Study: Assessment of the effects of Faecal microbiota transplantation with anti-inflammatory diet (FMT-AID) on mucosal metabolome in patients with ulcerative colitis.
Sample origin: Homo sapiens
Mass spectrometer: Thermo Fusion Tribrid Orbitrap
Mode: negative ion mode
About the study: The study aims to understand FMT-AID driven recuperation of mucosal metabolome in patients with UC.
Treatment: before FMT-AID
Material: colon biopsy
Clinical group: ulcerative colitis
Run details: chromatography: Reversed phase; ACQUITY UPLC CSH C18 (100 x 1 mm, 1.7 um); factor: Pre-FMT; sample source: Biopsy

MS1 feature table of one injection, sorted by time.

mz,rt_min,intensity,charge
325.032,2.92,2.7e4,-
267.065,2.92,2.7e4,-
461.979,2.92,2.3e4,-
387.032,2.92,1.9e4,-
318.061,2.92,1.8e4,-
267.063,2.92,1.5e4,-
412.043,2.92,1.5e4,-
427.007,2.92,1.2e4,-
383.085,2.92,1.1e4,-
380.061,2.92,1.1e4,-
541.954,2.92,8.2e3,-
291.875,2.92,7.7e3,-
240.871,2.92,7.6e3,-
365.051,2.95,6.0e4,1
90.994,2.95,4.6e4,-
365.041,2.95,3.9e4,-
557.137,2.95,3.7e4,1
465.019,2.95,2.9e4,-
171.027,2.95,2.5e4,-
550.165,2.95,2.5e4,-
313.079,2.95,2.4e4,-
91.013,2.95,2.2e4,-
387.023,2.95,1.8e4,-
215.067,2.95,1.4e4,-
406.992,2.95,1.4e4,-
357.105,2.95,1.4e4,-
415.004,2.95,1.4e4,-
366.999,2.95,1.4e4,-
572.147,2.95,1.3e4,-
325.066,2.95,1.1e4,-
345.080,2.95,1.1e4,-
326.057,2.95,1.1e4,-
232.998,2.95,9.9e3,-
66.768,2.95,8.5e3,-
283.082,2.95,8.2e3,-
410.001,2.95,7.6e3,-
262.912,2.95,7.5e3,-
401.967,2.95,6.9e3,-
397.032,2.98,8.4e4,1
303.084,2.98,8.1e4,1
